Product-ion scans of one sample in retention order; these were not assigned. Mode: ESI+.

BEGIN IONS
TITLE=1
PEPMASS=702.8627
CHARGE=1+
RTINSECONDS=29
90.9771 75
158.9640 94
226.9513 100
362.9258 8
END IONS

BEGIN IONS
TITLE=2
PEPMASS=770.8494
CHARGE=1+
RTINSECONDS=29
90.9771 59
91.9464 2
158.9640 72
200.2088 2
226.9512 100
294.7721 2
294.9391 3
302.3409 2
362.9253 23
430.9126 8
END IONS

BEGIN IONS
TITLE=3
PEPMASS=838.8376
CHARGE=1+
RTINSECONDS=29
90.9771 34
158.9641 48
226.9512 100
294.9383 3
325.0612 3
362.9256 19
398.1541 3
408.2769 3
430.9150 9
535.9982 3
END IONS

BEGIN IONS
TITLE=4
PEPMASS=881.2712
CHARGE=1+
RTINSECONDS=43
231.0346 100
235.0450 35
249.0638 31
277.0556 23
333.0813 30
361.0765 83
379.0871 66
429.1235 42
447.1344 33
475.1290 60
END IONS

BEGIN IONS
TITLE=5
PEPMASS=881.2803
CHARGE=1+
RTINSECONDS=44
231.0347 100
235.0450 39
249.0632 28
259.0452 22
333.0818 22
361.0764 76
379.0873 66
429.1240 42
447.1346 29
475.1287 61
END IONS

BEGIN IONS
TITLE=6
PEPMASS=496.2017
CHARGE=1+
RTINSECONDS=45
90.0554 3
149.0595 8
177.0544 24
191.0700 3
195.0650 17
209.0806 100
END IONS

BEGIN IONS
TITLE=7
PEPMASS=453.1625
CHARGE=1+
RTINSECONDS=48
177.0550 11
178.0582 10
195.0657 5
196.0684 10
209.0807 35
209.0972 4
210.0841 50
211.0866 8
212.0892 6
453.1654 100
END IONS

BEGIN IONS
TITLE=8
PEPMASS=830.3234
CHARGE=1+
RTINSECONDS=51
149.0595 4
177.0544 17
191.0702 4
195.0650 12
209.0806 100
227.0910 2
END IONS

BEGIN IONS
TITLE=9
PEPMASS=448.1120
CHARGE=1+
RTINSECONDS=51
209.0814 2
271.0598 47
272.0632 100
448.1136 95
END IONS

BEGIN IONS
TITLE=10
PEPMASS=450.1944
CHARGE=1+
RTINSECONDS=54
135.0441 2
149.0596 8
177.0545 24
191.0702 3
195.0651 18
209.0807 100
END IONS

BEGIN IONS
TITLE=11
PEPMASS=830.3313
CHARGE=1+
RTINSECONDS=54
149.0596 4
177.0545 15
191.0701 4
195.0651 11
209.0807 100
227.0911 3
END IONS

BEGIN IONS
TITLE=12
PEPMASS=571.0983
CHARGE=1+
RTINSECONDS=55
78.9562 39
120.9665 12
164.9561 31
165.1137 6
209.0807 3
217.0474 5
395.2021 2
429.1363 100
445.1102 64
END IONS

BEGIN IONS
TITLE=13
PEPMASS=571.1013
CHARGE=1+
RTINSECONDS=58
78.9563 43
79.0254 3
120.9665 13
164.9563 32
165.1136 8
209.0817 9
217.0457 7
429.1363 100
445.1100 61
528.7526 3
END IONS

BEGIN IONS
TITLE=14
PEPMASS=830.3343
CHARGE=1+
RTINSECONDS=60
149.0598 5
177.0547 16
191.0703 3
195.0652 11
209.0808 100
227.0912 2
END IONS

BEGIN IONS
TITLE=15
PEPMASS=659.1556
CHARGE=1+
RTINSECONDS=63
176.9933 10
207.0039 4
217.0475 5
253.0081 64
429.1363 100
438.7619 2
445.1098 64
570.3435 2
END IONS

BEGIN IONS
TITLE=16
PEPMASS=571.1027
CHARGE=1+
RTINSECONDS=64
78.9563 45
120.9665 11
164.9560 39
165.1132 3
209.0817 4
217.0478 9
395.2047 5
429.1364 100
445.1104 49
END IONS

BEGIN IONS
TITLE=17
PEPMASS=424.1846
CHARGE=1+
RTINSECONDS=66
135.0441 2
149.0596 9
177.0545 28
191.0702 3
195.0651 21
209.0807 100
END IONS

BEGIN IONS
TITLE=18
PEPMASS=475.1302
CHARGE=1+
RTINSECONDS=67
209.0810 39
231.0346 100
235.0450 62
249.0648 26
259.0451 32
267.0712 20
277.0553 28
333.0818 36
361.0767 81
379.0872 58
END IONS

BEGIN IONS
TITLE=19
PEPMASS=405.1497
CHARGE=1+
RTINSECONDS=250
147.0400 6
161.0185 45
166.0954 4
175.0352 4
231.0966 100
245.1128 14
289.1030 13
343.1482 25
396.1004 4
405.1515 9
END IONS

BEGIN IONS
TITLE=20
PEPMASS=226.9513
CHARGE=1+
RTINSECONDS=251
84.9601 4
90.9771 100
121.0649 6
144.9913 5
149.0596 13
158.9641 9
163.0019 4
177.0545 18
195.0652 13
209.0804 9
END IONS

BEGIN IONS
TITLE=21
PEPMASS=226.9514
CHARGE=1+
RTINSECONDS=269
84.9602 5
90.9771 100
121.0652 6
144.9919 4
149.0598 11
158.9641 8
163.0019 3
177.0545 14
195.0651 9
209.0803 5
END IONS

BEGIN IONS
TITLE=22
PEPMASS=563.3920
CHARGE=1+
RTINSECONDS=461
235.2402 4
247.1848 4
251.1257 14
307.1515 15
318.6858 4
563.3915 100
END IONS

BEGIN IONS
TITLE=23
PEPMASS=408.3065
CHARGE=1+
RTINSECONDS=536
81.0191 81
94.0268 34
108.0428 12
164.1052 17
178.1208 16
192.1366 18
206.1528 20
221.1757 22
250.1776 100
266.1732 27
END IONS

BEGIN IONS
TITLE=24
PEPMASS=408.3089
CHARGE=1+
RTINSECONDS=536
81.0191 77
94.0269 28
150.0886 16
164.1050 9
178.1203 17
192.1360 10
206.1519 15
221.1743 21
250.1777 100
266.1720 20
END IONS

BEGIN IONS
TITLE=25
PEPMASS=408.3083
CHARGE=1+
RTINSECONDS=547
81.0191 100
94.0269 46
150.0891 16
164.1052 16
178.1203 20
192.1358 18
206.1514 15
221.1748 20
250.1777 89
266.1736 21
END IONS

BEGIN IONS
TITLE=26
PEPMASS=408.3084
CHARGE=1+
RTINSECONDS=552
81.0191 100
94.0268 35
150.0892 23
164.1047 22
178.1203 19
192.1368 21
206.1515 17
221.1743 35
250.1775 92
266.1732 16
END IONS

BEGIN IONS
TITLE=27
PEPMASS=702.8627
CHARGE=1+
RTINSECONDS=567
90.9771 56
126.8405 2
158.9641 60
226.9514 100
298.8004 3
362.9253 13
446.4301 3
END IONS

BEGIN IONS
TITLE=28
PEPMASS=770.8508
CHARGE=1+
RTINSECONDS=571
90.9771 58
158.9642 67
226.9514 100
313.6801 4
362.9266 16
534.3088 4
713.1245 4
END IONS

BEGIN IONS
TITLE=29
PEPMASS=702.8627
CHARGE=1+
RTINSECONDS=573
90.9772 43
158.9640 58
226.9514 100
294.9396 3
362.9264 13
430.9131 2
END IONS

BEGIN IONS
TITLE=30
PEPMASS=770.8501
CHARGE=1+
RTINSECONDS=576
90.9772 53
158.9641 61
183.8607 3
226.9515 100
294.9380 4
362.9268 13
400.3878 3
430.9121 4
451.9146 3
455.8676 3
END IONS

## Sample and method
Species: Stachytarpheta cayennensis
Mass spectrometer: Q Exactive
Preparation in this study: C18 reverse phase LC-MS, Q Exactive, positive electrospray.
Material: plant
Latitude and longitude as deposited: 21.63 N, 158.04 W
Extract: methanol-water (4:1)
Method: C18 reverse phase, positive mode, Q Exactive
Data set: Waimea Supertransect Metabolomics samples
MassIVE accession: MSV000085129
